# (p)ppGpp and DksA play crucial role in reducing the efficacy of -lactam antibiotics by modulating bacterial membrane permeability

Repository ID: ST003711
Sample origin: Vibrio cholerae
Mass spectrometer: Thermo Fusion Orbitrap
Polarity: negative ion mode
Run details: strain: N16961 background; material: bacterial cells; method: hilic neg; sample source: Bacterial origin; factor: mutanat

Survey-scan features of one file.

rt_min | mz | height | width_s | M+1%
5.25 | 209.0667 | 2.1e4 | 16 | -
5.25 | 259.8164 | 1.9e4 | 20 | -
5.25 | 299.0111 | 1.6e4 | 12 | -
5.25 | 173.0567 | 1.3e4 | 18 | -
5.25 | 538.5207 | 8.3e3 | 23 | -
5.25 | 166.8605 | 8.1e3 | 34 | -
5.25 | 168.8576 | 7.9e3 | 29 | -
5.25 | 977.4960 | 7.9e3 | 25 | 115
5.25 | 154.8686 | 7.0e3 | 30 | -
5.25 | 384.9269 | 7.0e3 | 14 | -
5.25 | 372.9437 | 6.6e3 | 12 | -
5.25 | 704.3573 | 6.5e3 | 23 | -
5.25 | 177.8447 | 6.4e3 | 30 | -
5.25 | 191.0561 | 6.4e3 | 28 | -
5.25 | 92.0252 | 6.4e3 | 62 | -
5.25 | 990.1053 | 6.1e3 | 12 | -
5.25 | 157.8625 | 6.1e3 | 36 | -
5.25 | 178.9429 | 5.5e3 | 18 | -
5.25 | 230.0469 | 5.4e3 | 11 | -
5.25 | 450.6112 | 5.3e3 | 11 | -
5.25 | 702.3602 | 5.0e3 | 11 | -
5.28 | 153.8685 | 6.1e4 | 32 | -
5.28 | 98.9667 | 2.8e4 | 50 | -
5.28 | 158.8466 | 2.1e4 | 23 | -
5.28 | 119.9468 | 1.8e4 | 30 | -
5.28 | 246.0210 | 1.4e4 | 21 | -
5.28 | 310.9943 | 1.4e4 | 27 | -
5.28 | 690.3808 | 1.2e4 | 21 | -
5.28 | 262.7590 | 1.2e4 | 27 | -
5.28 | 261.8925 | 1.1e4 | 32 | -
5.28 | 316.1516 | 1.1e4 | 11 | -
5.28 | 166.8331 | 9.6e3 | 27 | -
5.28 | 300.7491 | 8.7e3 | 29 | -
5.28 | 542.5152 | 8.4e3 | 27 | -
5.28 | 560.4868 | 6.6e3 | 25 | -
5.28 | 187.8610 | 6.1e3 | 9 | -
5.28 | 298.7520 | 5.8e3 | 18 | -
5.28 | 972.1344 | 5.5e3 | 18 | -
5.28 | 672.4101 | 5.4e3 | 27 | -
5.28 | 459.2028 | 5.4e3 | 48 | -
5.28 | 175.0612 | 4.9e3 | 14 | -
5.31 | 201.8021 | 2.5e4 | 32 | -
5.31 | 688.3833 | 1.2e4 | 20 | -
5.31 | 394.6502 | 8.7e3 | 23 | -
5.31 | 217.1194 | 8.3e3 | 11 | -
5.31 | 888.9688 | 7.9e3 | 23 | -
5.31 | 221.8525 | 6.7e3 | 29 | -
5.31 | 293.1146 | 6.0e3 | 9 | -
5.31 | 612.4540 | 5.8e3 | 18 | -
5.34 | 172.9622 | 2.9e4 | 11 | -
5.34 | 923.5020 | 2.9e4 | 25 | -
5.34 | 277.8424 | 2.7e4 | 11 | -
5.34 | 275.8453 | 2.7e4 | 11 | -
5.34 | 190.9332 | 2.1e4 | 11 | -
5.34 | 150.9802 | 1.5e4 | 11 | -
5.34 | 268.9707 | 1.4e4 | 7 | -
5.34 | 264.8661 | 1.4e4 | 9 | -
5.34 | 149.0454 | 1.3e4 | 21 | -
5.34 | 198.9650 | 1.2e4 | 9 | -
5.34 | 279.8395 | 1.1e4 | 7 | -
5.34 | 174.9593 | 1.1e4 | 7 | -
5.34 | 226.8922 | 9.0e3 | 9 | -
5.34 | 219.8554 | 9.0e3 | 21 | -
5.34 | 197.0067 | 8.9e3 | 7 | -
5.34 | 889.9726 | 8.4e3 | 20 | -
5.34 | 328.1074 | 7.3e3 | 7 | -
5.34 | 284.8510 | 6.1e3 | 7 | -
5.34 | 127.0763 | 5.8e3 | 39 | -
5.37 | 295.0672 | 4.8e4 | 9 | -
5.37 | 91.0035 | 2.4e4 | 154 | -
5.37 | 212.9808 | 2.0e4 | 11 | -
5.37 | 218.0670 | 1.8e4 | 9 | -
5.37 | 262.8690 | 1.6e4 | 9 | -
5.37 | 193.8156 | 1.2e4 | 29 | -
5.37 | 376.7548 | 9.1e3 | 9 | -
5.37 | 297.0829 | 7.3e3 | 9 | -
5.37 | 302.8221 | 6.8e3 | 7 | -
5.37 | 179.8418 | 6.2e3 | 34 | -
5.37 | 213.1497 | 5.8e3 | 66 | -
5.37 | 167.9972 | 5.7e3 | 11 | -
5.37 | 151.0400 | 5.5e3 | 55 | -
5.40 | 202.9874 | 4.9e4 | 53 | -
5.40 | 402.1175 | 1.6e4 | 27 | -
5.40 | 360.1779 | 7.6e3 | 12 | -
5.40 | 188.9717 | 7.1e3 | 59 | -
5.40 | 219.9785 | 5.5e3 | 20 | -
5.40 | 174.0303 | 5.1e3 | 11 | -
5.43 | 276.9886 | 4.7e4 | 11 | -
5.43 | 187.1088 | 2.1e4 | 7 | -
5.43 | 923.0002 | 2.1e4 | 25 | 59
5.43 | 190.0370 | 1.1e4 | 27 | -
5.43 | 966.5152 | 1.0e4 | 30 | 114
5.43 | 889.4703 | 9.0e3 | 21 | -
5.43 | 168.9140 | 7.3e3 | 32 | -
5.43 | 203.0231 | 6.3e3 | 46 | -
5.43 | 194.9557 | 5.8e3 | 37 | -
5.43 | 474.1732 | 5.4e3 | 7 | -
5.43 | 258.9824 | 5.3e3 | 11 | -
5.46 | 242.0519 | 4.0e4 | 16 | -
5.46 | 237.0915 | 2.1e4 | 9 | -
